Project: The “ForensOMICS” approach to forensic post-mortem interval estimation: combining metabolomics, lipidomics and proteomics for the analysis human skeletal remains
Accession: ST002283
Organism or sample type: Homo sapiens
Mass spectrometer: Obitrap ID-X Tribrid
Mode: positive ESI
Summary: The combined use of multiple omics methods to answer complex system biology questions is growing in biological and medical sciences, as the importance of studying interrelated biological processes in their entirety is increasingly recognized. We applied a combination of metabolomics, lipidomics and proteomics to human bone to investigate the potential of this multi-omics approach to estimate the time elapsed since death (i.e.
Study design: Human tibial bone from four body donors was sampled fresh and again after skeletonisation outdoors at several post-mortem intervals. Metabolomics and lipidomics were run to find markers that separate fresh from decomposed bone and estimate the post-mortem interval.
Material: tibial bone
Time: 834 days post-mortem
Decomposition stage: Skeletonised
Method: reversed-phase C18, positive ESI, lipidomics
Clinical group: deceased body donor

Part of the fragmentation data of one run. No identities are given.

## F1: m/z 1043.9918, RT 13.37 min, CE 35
* 111.0915 -> 5
* 115.9971 -> 12
* 116.0022 -> 21
* 161.9805 -> 6
* 254.8585 -> 6
* 324.1418 -> 7
* 353.6892 -> 7
* 356.2728 -> 6
* 360.4016 -> 6
* 391.4605 -> 7
* 415.8438 -> 6
* 452.7568 -> 6
* 706.2952 -> 7
* 878.6285 -> 8
* 909.7859 -> 8
* 980.5184 -> 7
* 1029.5879 -> 7
* 1043.9906 -> 1000

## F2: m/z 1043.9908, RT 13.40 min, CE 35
* 115.1006 -> 196
* 133.0824 -> 154
* 175.2268 -> 184
* 274.1757 -> 214
* 350.9899 -> 223
* 407.9103 -> 267
* 547.8194 -> 244
* 574.6478 -> 259
* 683.4894 -> 255
* 909.7850 -> 1000

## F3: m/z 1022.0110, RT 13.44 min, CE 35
* 111.1167 -> 887
* 115.1515 -> 559
* 117.0138 -> 569
* 131.0486 -> 859
* 132.0645 -> 669
* 133.8513 -> 642
* 164.1770 -> 723
* 166.8863 -> 726
* 245.0085 -> 959
* 263.8473 -> 897
* 435.6690 -> 944
* 496.0866 -> 1000
* 853.9478 -> 972

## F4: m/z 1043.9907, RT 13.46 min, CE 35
* 115.9971 -> 14
* 116.0023 -> 21
* 398.3293 -> 6
* 573.4434 -> 5
* 599.4144 -> 6
* 721.2322 -> 6
* 745.8473 -> 6
* 972.8516 -> 5
* 1043.9912 -> 1000

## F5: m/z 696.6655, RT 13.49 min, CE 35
* 89.0594 -> 1000
* 107.0766 -> 904
* 133.0855 -> 947
* 214.0402 -> 935
* 249.0831 -> 970
* 484.2787 -> 908

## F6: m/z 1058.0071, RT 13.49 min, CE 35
* 108.1392 -> 460
* 140.0278 -> 530
* 155.8782 -> 661
* 418.2203 -> 803
* 585.8354 -> 861
* 633.7121 -> 796
* 854.2674 -> 1000
* 913.8034 -> 803
* 955.0968 -> 853

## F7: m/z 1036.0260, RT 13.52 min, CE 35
* 109.1010 -> 277
* 111.1168 -> 471
* 112.9399 -> 246
* 125.1319 -> 292
* 128.0062 -> 238
* 192.1476 -> 320
* 196.2273 -> 339
* 480.9035 -> 346
* 507.5129 -> 441
* 567.5399 -> 359
* 591.9989 -> 444
* 649.4556 -> 431
* 821.6873 -> 415
* 929.7294 -> 352
* 932.6946 -> 487
* 935.5198 -> 365
* 1036.0311 -> 1000

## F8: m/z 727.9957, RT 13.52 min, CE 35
* 89.0602 -> 1000
* 97.1020 -> 278
* 133.0866 -> 492
* 177.1135 -> 297
* 180.8562 -> 242
* 249.9811 -> 275
* 299.2231 -> 264
* 314.6642 -> 328
* 419.4540 -> 291
* 596.8178 -> 298

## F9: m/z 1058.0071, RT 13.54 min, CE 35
* 104.0130 -> 524
* 111.0775 -> 534
* 118.0534 -> 547
* 133.8411 -> 622
* 156.0611 -> 808
* 185.0936 -> 854
* 505.5834 -> 929
* 615.5137 -> 852
* 675.1899 -> 1000
* 694.2649 -> 968
* 965.0341 -> 956

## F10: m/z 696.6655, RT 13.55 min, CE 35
* 230.8715 -> 797
* 234.2019 -> 996
* 457.1783 -> 959
* 607.4296 -> 879
* 635.6989 -> 1000

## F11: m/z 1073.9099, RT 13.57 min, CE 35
* 122.8330 -> 112
* 123.0212 -> 111
* 128.0810 -> 90
* 128.1377 -> 98
* 161.0960 -> 1000
* 203.1067 -> 481
* 219.1746 -> 162
* 233.1534 -> 623
* 234.1571 -> 163
* 235.1710 -> 133
* 259.1684 -> 221
* 351.1962 -> 215
* 435.2540 -> 215
* 529.4612 -> 797
* 747.5565 -> 256
* 1004.2217 -> 180
* 1070.2906 -> 136

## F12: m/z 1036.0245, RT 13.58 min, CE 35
* 103.9946 -> 443
* 116.0084 -> 594
* 127.0598 -> 600
* 128.9404 -> 484
* 134.1619 -> 534
* 162.0954 -> 561
* 169.8092 -> 683
* 177.9858 -> 717
* 219.8651 -> 1000
* 245.9466 -> 979
* 426.0072 -> 919
* 538.5836 -> 787
* 677.9587 -> 899
* 834.4982 -> 927
* 862.9414 -> 838
* 913.5948 -> 800

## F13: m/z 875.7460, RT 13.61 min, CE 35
* 95.9292 -> 73
* 104.9566 -> 69
* 151.9945 -> 108
* 165.0909 -> 1000
* 184.9009 -> 122
* 222.0746 -> 120
* 276.7917 -> 129
* 314.2725 -> 140
* 337.9334 -> 115
* 370.3972 -> 131
* 429.3728 -> 543
* 493.1377 -> 140
* 527.6138 -> 142
* 575.5046 -> 228
* 576.5091 -> 225
* 578.5229 -> 195

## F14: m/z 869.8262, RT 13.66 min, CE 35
* 152.1969 -> 498
* 219.2738 -> 487
* 388.8557 -> 557
* 414.8574 -> 524
* 420.3870 -> 532
* 563.1315 -> 519
* 567.5243 -> 580
* 568.5293 -> 723
* 581.5370 -> 743
* 582.5406 -> 1000
* 595.5555 -> 940
* 596.5631 -> 715

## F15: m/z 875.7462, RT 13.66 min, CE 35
* 92.0650 -> 26
* 95.0856 -> 55
* 128.9601 -> 30
* 137.0963 -> 32
* 153.9528 -> 35
* 165.0909 -> 1000
* 169.8371 -> 35
* 172.9408 -> 34
* 206.9549 -> 43
* 265.0651 -> 43
* 294.1696 -> 41
* 429.3732 -> 442
* 447.3847 -> 126
* 575.5009 -> 58
* 576.5093 -> 80
* 602.5229 -> 48

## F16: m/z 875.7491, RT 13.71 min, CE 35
* 129.8605 -> 23
* 137.0957 -> 26
* 154.8535 -> 27
* 165.0910 -> 1000
* 188.1631 -> 28
* 191.1069 -> 31
* 205.1223 -> 33
* 226.7999 -> 29
* 248.8748 -> 31
* 259.7890 -> 27
* 285.9367 -> 27
* 296.9247 -> 27
* 340.7823 -> 32
* 357.9603 -> 30
* 366.0880 -> 28
* 385.3825 -> 33
* 429.3735 -> 418
* 447.3848 -> 209
* 576.5083 -> 51
* 604.5402 -> 50
* 697.0557 -> 38
* 704.8888 -> 33

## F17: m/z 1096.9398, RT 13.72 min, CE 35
* 161.0249 -> 247
* 193.1513 -> 291
* 234.9075 -> 357
* 310.2801 -> 342
* 378.4251 -> 315
* 797.2534 -> 412
* 846.4018 -> 440
* 979.1528 -> 370
* 1062.9227 -> 501
* 1080.9304 -> 1000

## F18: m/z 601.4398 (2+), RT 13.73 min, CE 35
* 116.0634 -> 38
* 132.9373 -> 43
* 133.0858 -> 264
* 134.1619 -> 42
* 137.1031 -> 49
* 146.1217 -> 48
* 173.4589 -> 1000
* 177.1118 -> 75
* 205.2359 -> 49
* 224.1720 -> 64
* 270.9777 -> 65
* 283.1753 -> 69
* 416.2584 -> 68
* 417.2590 -> 85
* 545.9574 -> 65
* 557.7708 -> 80
* 585.4458 -> 70
* 688.3271 -> 78
* 833.6328 -> 69
* 1127.7561 -> 77

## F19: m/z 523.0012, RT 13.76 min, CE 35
* 133.0860 -> 1000
* 176.8580 -> 546
* 375.0208 -> 652

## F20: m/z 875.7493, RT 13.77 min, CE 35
* 97.1010 -> 40
* 100.9870 -> 52
* 136.9181 -> 50
* 163.0794 -> 66
* 165.0908 -> 1000
* 343.7716 -> 85
* 372.6556 -> 83
* 429.3730 -> 268
* 447.3826 -> 157
* 474.1674 -> 84
* 604.5384 -> 108
* 610.0242 -> 79
* 662.3970 -> 78
* 705.1033 -> 83

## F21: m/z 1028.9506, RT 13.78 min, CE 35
* 121.1011 -> 109
* 122.3098 -> 70
* 140.4260 -> 81
* 173.4633 -> 1000
* 181.2632 -> 105
* 220.0969 -> 100
* 238.4019 -> 109
* 243.3361 -> 118
* 325.5302 -> 111
* 355.5408 -> 130
* 533.7775 -> 105

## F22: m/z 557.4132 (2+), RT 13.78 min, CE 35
* 123.9462 -> 116
* 133.0857 -> 448
* 134.1648 -> 120
* 147.3278 -> 102
* 147.3370 -> 174
* 147.3455 -> 174
* 147.3563 -> 416
* 147.3653 -> 225
* 147.3759 -> 213
* 162.0134 -> 115
* 170.2763 -> 119
* 171.7394 -> 105
* 173.4624 -> 1000
* 177.1124 -> 266
* 182.4070 -> 127
* 229.9359 -> 141
* 280.0487 -> 136
* 283.6280 -> 137
* 372.2311 -> 168
* 373.2336 -> 188
* 727.9354 -> 156
* 927.6361 -> 188

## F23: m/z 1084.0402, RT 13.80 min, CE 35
* 156.0724 -> 491
* 166.0772 -> 586
* 173.7953 -> 499
* 184.9159 -> 510
* 248.2482 -> 626
* 306.3165 -> 898
* 485.9142 -> 676
* 534.7597 -> 640
* 911.6545 -> 679
* 919.1320 -> 687
* 967.7809 -> 793
* 1034.8829 -> 854
* 1048.5645 -> 701
* 1057.7727 -> 686
* 1066.0237 -> 1000

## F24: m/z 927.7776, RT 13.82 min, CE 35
* 131.9863 -> 135
* 138.0459 -> 130
* 273.3264 -> 156
* 546.4931 -> 187
* 640.0504 -> 189
* 927.7822 -> 1000

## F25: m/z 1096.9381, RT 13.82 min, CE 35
* 121.8805 -> 19
* 121.8846 -> 25
* 133.0860 -> 22
* 135.8256 -> 12
* 216.9428 -> 19
* 282.1721 -> 20
* 295.8499 -> 22
* 313.3078 -> 22
* 372.0377 -> 19
* 453.2400 -> 21
* 625.9770 -> 27
* 642.5190 -> 87
* 851.0196 -> 25
* 867.9669 -> 22
* 1078.9192 -> 39
* 1079.7629 -> 27
* 1096.9363 -> 1000

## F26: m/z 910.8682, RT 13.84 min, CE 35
* 95.0852 -> 93
* 103.9282 -> 72
* 111.8997 -> 67
* 111.9132 -> 78
* 197.7947 -> 115
* 229.0838 -> 107
* 239.2729 -> 108
* 247.9832 -> 106
* 330.3344 -> 108
* 336.0479 -> 115
* 415.1631 -> 120
* 511.7510 -> 118
* 580.5366 -> 128
* 606.5561 -> 263
* 607.5583 -> 661
* 608.5605 -> 1000
* 609.5665 -> 596
* 610.5749 -> 255
* 611.5770 -> 177
* 701.1187 -> 119
* 751.0970 -> 122
* 892.6575 -> 163

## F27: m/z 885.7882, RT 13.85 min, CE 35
* 95.0851 -> 370
* 105.1091 -> 292
* 115.9174 -> 280
* 117.0905 -> 356
* 124.9377 -> 329
* 133.0855 -> 1000
* 156.1301 -> 429
* 164.9285 -> 418
* 177.1120 -> 683
* 177.1854 -> 383
* 282.3503 -> 443
* 499.4267 -> 587
* 505.9406 -> 524
* 800.4082 -> 583

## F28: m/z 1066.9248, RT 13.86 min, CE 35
* 114.0673 -> 9
* 116.0019 -> 11
* 150.1437 -> 12
* 152.9121 -> 11
* 195.9673 -> 13
* 369.3562 -> 16
* 538.4711 -> 29
* 564.4725 -> 17
* 580.4790 -> 22
* 723.1191 -> 15
* 821.3267 -> 16
* 1048.9153 -> 56
* 1066.9261 -> 1000

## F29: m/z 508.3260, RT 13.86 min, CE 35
* 71.0854 -> 549
* 85.1012 -> 372
* 88.1027 -> 255
* 89.0596 -> 1000
* 100.9440 -> 269
* 133.0858 -> 380
* 177.8351 -> 290
* 274.7242 -> 280
* 448.7860 -> 293
* 491.4306 -> 378
* 494.5795 -> 338
* 503.7104 -> 290

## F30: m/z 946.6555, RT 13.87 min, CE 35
* 100.8712 -> 438
* 123.9623 -> 558
* 130.0982 -> 521
* 133.0856 -> 1000
* 228.7621 -> 704

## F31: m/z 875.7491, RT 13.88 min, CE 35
* 93.9907 -> 35
* 95.0855 -> 48
* 98.8946 -> 38
* 124.0218 -> 43
* 165.0909 -> 1000
* 176.8742 -> 57
* 231.0051 -> 62
* 279.3164 -> 66
* 305.3081 -> 62
* 313.8231 -> 55
* 429.3733 -> 628
* 441.9779 -> 60
* 528.7422 -> 65
* 575.5037 -> 98
* 576.5094 -> 105
* 578.5201 -> 76

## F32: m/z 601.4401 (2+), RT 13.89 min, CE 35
* 133.0858 -> 326
* 134.0889 -> 160
* 147.3355 -> 123
* 147.3456 -> 118
* 147.3551 -> 375
* 147.3649 -> 188
* 147.3761 -> 168
* 173.4614 -> 1000
* 177.1123 -> 144
* 260.7537 -> 126
* 262.6219 -> 123
* 289.4338 -> 122
* 350.7534 -> 122
* 373.5367 -> 125
* 416.2596 -> 139
* 417.2594 -> 224
* 434.6538 -> 138
* 442.2033 -> 145
* 585.4457 -> 121
* 615.8580 -> 136
* 767.7950 -> 139
* 826.2725 -> 143

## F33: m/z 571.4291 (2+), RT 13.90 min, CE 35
* 133.0857 -> 399
* 134.0889 -> 86
* 149.1324 -> 57
* 149.2632 -> 51
* 173.4538 -> 161
* 173.4631 -> 1000
* 177.1119 -> 198
* 185.0193 -> 58
* 214.4964 -> 64
* 227.2007 -> 61
* 255.3242 -> 65
* 298.5919 -> 72
* 328.2008 -> 63
* 356.5031 -> 78
* 365.0404 -> 78
* 371.2285 -> 164
* 372.2323 -> 153
* 373.2348 -> 186
* 413.1084 -> 74
* 555.4371 -> 200
* 573.3643 -> 301
* 986.8802 -> 68

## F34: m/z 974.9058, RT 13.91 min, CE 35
* 104.1135 -> 448
* 153.8983 -> 637
* 167.0394 -> 620
* 220.9755 -> 795
* 250.2528 -> 903
* 263.7997 -> 784
* 292.3012 -> 1000
* 380.8617 -> 871
* 508.4225 -> 928
* 568.6451 -> 911
* 590.0886 -> 785
* 814.0329 -> 936
* 867.8770 -> 909
* 956.6480 -> 898

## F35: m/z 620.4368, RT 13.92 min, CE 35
* 89.0595 -> 628
* 97.8844 -> 174
* 121.0647 -> 245
* 122.1110 -> 196
* 133.0857 -> 545
* 177.1126 -> 269
* 233.1904 -> 308
* 277.2156 -> 468
* 435.0938 -> 220
* 556.0259 -> 203
* 603.4114 -> 758
* 620.4406 -> 1000

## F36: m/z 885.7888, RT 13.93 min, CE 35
* 92.9155 -> 359
* 116.0889 -> 435
* 133.0859 -> 1000
* 156.1018 -> 543
* 177.1116 -> 795
* 539.4779 -> 697
* 560.6924 -> 690

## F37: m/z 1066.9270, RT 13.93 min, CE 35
* 104.0317 -> 381
* 335.3216 -> 754
* 443.7402 -> 708
* 449.2195 -> 700
* 453.1818 -> 714
* 751.5748 -> 833
* 1049.9142 -> 1000

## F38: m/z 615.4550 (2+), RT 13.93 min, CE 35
* 118.8618 -> 72
* 123.2129 -> 67
* 126.2731 -> 68
* 133.0857 -> 205
* 135.3306 -> 73
* 144.7301 -> 62
* 145.5122 -> 76
* 158.7539 -> 84
* 163.7558 -> 78
* 173.4576 -> 1000
* 173.4671 -> 310
* 177.1117 -> 138
* 195.6948 -> 73
* 288.3071 -> 100
* 298.7291 -> 87
* 329.9737 -> 98
* 424.9790 -> 116
* 526.4722 -> 88
* 617.4083 -> 366
* 617.5799 -> 281
* 801.8608 -> 118
* 1051.0435 -> 122

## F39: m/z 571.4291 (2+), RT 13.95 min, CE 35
* 133.0856 -> 588
* 143.4380 -> 69
* 144.5676 -> 66
* 153.9184 -> 91
* 173.4597 -> 1000
* 177.1119 -> 220
* 182.5707 -> 83
* 198.4001 -> 78
* 221.1378 -> 114
* 224.0521 -> 94
* 257.7665 -> 80
* 263.0365 -> 106
* 327.2020 -> 95
* 368.3559 -> 90
* 371.2291 -> 234
* 372.2320 -> 166
* 373.2323 -> 141
* 417.3311 -> 95
* 422.8325 -> 89
* 555.4362 -> 293
* 573.3631 -> 472
* 867.1079 -> 87

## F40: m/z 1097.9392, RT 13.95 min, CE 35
* 104.8608 -> 21
* 108.0816 -> 21
* 111.1048 -> 24
* 112.1294 -> 29
* 119.9980 -> 29
* 133.0857 -> 68
* 164.9383 -> 33
* 177.1123 -> 36
* 246.7908 -> 37
* 265.1659 -> 48
* 287.2367 -> 45
* 340.7555 -> 39
* 346.8546 -> 42
* 366.0527 -> 50
* 494.8376 -> 46
* 645.9280 -> 44
* 1097.9395 -> 1000

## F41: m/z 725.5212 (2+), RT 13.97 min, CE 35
* 128.7730 -> 51
* 131.0699 -> 64
* 133.0857 -> 393
* 134.0889 -> 70
* 147.6457 -> 50
* 173.4610 -> 1000
* 177.1118 -> 166
* 208.0722 -> 73
* 261.3632 -> 65
* 262.3964 -> 86
* 317.0961 -> 63
* 324.7214 -> 70
* 333.5637 -> 69
* 683.9975 -> 76
* 704.5676 -> 70
* 718.0093 -> 105
* 718.5156 -> 83
* 917.8773 -> 71
* 1208.4221 -> 76

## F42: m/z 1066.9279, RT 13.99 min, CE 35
* 170.9376 -> 255
* 237.2571 -> 266
* 238.2262 -> 254
* 251.2327 -> 222
* 277.9504 -> 254
* 374.3477 -> 239
* 398.8965 -> 327
* 538.4732 -> 420
* 539.4745 -> 417
* 581.4869 -> 351
* 1049.9165 -> 1000

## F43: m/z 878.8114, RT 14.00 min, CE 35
* 133.0857 -> 1000
* 134.8197 -> 168
* 145.8118 -> 180
* 177.1122 -> 222
* 278.1400 -> 310
* 577.5184 -> 465
* 578.5191 -> 241
* 579.5341 -> 682
* 605.5497 -> 829
* 752.6906 -> 247
* 861.6158 -> 394

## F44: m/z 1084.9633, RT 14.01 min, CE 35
* 115.1221 -> 105
* 159.8700 -> 132
* 257.8285 -> 140
* 280.8971 -> 194
* 311.1873 -> 153
* 327.3823 -> 149
* 369.3524 -> 1000
* 732.5762 -> 189
* 767.6087 -> 169
* 860.4586 -> 192
* 951.1847 -> 171

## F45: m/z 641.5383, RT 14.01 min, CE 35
* 89.0597 -> 720
* 109.8759 -> 440
* 133.0859 -> 1000
* 142.0617 -> 444
* 190.9472 -> 551
* 307.8020 -> 491
* 486.1898 -> 585
* 543.8622 -> 516
* 610.2556 -> 626

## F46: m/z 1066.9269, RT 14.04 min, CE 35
* 107.9948 -> 555
* 115.8613 -> 614
* 251.1799 -> 873
* 389.4686 -> 794
* 398.9462 -> 791
* 538.4748 -> 919
* 717.4127 -> 1000

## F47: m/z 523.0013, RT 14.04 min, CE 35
* 89.0597 -> 971
* 133.0858 -> 1000
* 177.1119 -> 728
* 187.2075 -> 615
* 428.8898 -> 705
* 514.1500 -> 659

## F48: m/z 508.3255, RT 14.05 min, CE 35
* 71.0854 -> 494
* 85.1008 -> 374
* 89.0594 -> 815
* 133.0856 -> 1000
* 156.9308 -> 311
* 212.8735 -> 369
* 239.1488 -> 299
* 244.8108 -> 282
* 274.8303 -> 283
* 323.1153 -> 300
* 347.8315 -> 317
* 412.3698 -> 268
* 491.4320 -> 549

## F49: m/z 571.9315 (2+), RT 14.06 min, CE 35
* 133.0857 -> 527
* 136.7386 -> 72
* 144.9076 -> 85
* 148.1935 -> 87
* 160.4101 -> 86
* 171.1374 -> 89
* 173.4552 -> 530
* 173.4648 -> 1000
* 177.1120 -> 260
* 195.8697 -> 78
* 371.2285 -> 174
* 372.2320 -> 164
* 373.2328 -> 149
* 422.2320 -> 97
* 530.0897 -> 98
* 554.3527 -> 122
* 555.4338 -> 309
* 557.4306 -> 119
* 644.1946 -> 97
* 735.1125 -> 94
* 1037.8533 -> 102
* 1106.0701 -> 101

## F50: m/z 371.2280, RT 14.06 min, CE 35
* 69.0979 -> 338
* 71.0854 -> 609
* 89.0595 -> 537
* 101.0597 -> 701
* 111.0439 -> 956
* 121.1402 -> 295
* 129.0545 -> 1000
* 135.9030 -> 330
* 147.0651 -> 846
* 153.8507 -> 369
* 268.2636 -> 962
* 276.1676 -> 297
* 284.1664 -> 342
* 300.3538 -> 296

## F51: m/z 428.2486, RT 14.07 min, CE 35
* 77.8945 -> 487
* 78.0857 -> 481
* 81.9413 -> 480
* 102.0531 -> 568
* 133.0859 -> 1000
* 148.1451 -> 521
* 194.0845 -> 624

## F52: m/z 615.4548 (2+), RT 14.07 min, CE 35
* 119.2490 -> 102
* 128.0742 -> 132
* 133.0856 -> 326
* 135.7701 -> 106
* 142.5317 -> 103
* 147.3320 -> 131
* 147.3430 -> 210
* 147.3527 -> 399
* 147.3634 -> 425
* 147.3723 -> 242
* 147.3816 -> 138
* 151.3276 -> 110
* 173.4625 -> 1000
* 179.8326 -> 138
* 187.8450 -> 147
* 213.7509 -> 171
* 314.4809 -> 149
* 387.8474 -> 146
* 411.8752 -> 159
* 617.4065 -> 411
* 617.5806 -> 387
* 1182.0262 -> 170

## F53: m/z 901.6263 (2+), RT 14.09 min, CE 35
* 147.3368 -> 79
* 147.3459 -> 71
* 147.3569 -> 210
* 147.3668 -> 94
* 147.3774 -> 86
* 147.3844 -> 69
* 173.4620 -> 487
* 196.7505 -> 59
* 209.2133 -> 62
* 217.7220 -> 60
* 254.2639 -> 65
* 265.2522 -> 72
* 277.3896 -> 71
* 393.4053 -> 70
* 478.6454 -> 66
* 534.3358 -> 70
* 596.8412 -> 66
* 603.5336 -> 1000
* 615.4918 -> 91
* 715.9832 -> 78
* 986.8055 -> 81
* 1311.8851 -> 67

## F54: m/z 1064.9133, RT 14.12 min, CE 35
* 109.8536 -> 27
* 121.0494 -> 31
* 139.8154 -> 31
* 148.0760 -> 36
* 203.1400 -> 40
* 222.0943 -> 40
* 227.9037 -> 46
* 298.9305 -> 49
* 561.9430 -> 53
* 587.5944 -> 48
* 822.2912 -> 45
* 1046.8989 -> 90
* 1064.9092 -> 1000

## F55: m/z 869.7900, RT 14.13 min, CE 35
* 101.9576 -> 82
* 110.0010 -> 67
* 260.1901 -> 124
* 435.6987 -> 135
* 441.4364 -> 126
* 776.4082 -> 151
* 869.7999 -> 1000

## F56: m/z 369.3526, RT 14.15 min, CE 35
* 68.0749 -> 743
* 105.0689 -> 803
* 115.0461 -> 735
* 127.0190 -> 724
* 161.1323 -> 1000

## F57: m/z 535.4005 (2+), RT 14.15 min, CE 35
* 133.0858 -> 688
* 173.4587 -> 1000
* 177.1123 -> 220
* 177.6903 -> 96
* 202.3478 -> 109
* 202.4967 -> 91
* 205.5831 -> 100
* 215.5809 -> 107
* 221.1383 -> 170
* 228.0704 -> 114
* 237.2465 -> 110
* 299.0598 -> 113
* 314.8985 -> 136
* 317.5665 -> 102
* 332.5143 -> 116
* 364.1725 -> 134
* 366.4156 -> 105
* 396.5191 -> 131
* 406.7510 -> 154
* 557.3058 -> 132
* 622.0647 -> 113
* 720.0391 -> 117

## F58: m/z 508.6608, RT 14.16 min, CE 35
* 89.0597 -> 828
* 93.1274 -> 322
* 125.9958 -> 389
* 133.0860 -> 1000
* 209.1420 -> 304
* 256.7158 -> 361
* 312.9965 -> 377
* 321.3517 -> 324
* 369.3858 -> 345
* 369.7745 -> 325
* 372.9628 -> 319
* 388.8596 -> 326
* 396.8491 -> 334
* 426.0757 -> 323
* 463.3280 -> 366

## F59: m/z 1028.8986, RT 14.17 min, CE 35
* 107.9576 -> 33
* 120.1375 -> 32
* 123.1163 -> 36
* 137.1758 -> 39
* 137.1814 -> 45
* 168.1684 -> 47
* 191.1776 -> 41
* 239.9985 -> 54
* 280.0074 -> 52
* 295.9487 -> 47
* 415.7822 -> 55
* 500.4481 -> 65
* 501.4178 -> 61
* 759.8701 -> 54
* 973.3404 -> 53
* 992.8856 -> 78
* 1010.8918 -> 162
* 1028.8998 -> 1000

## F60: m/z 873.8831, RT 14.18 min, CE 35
* 95.0854 -> 574
* 101.8674 -> 396
* 108.9332 -> 418
* 109.1010 -> 412
* 129.1559 -> 554
* 141.1749 -> 450
* 153.9248 -> 465
* 168.8042 -> 567
* 176.0016 -> 519
* 478.9832 -> 571
* 561.3325 -> 575
* 632.6665 -> 606
* 663.1405 -> 576
* 820.8403 -> 820
* 823.2660 -> 678
* 838.8447 -> 1000
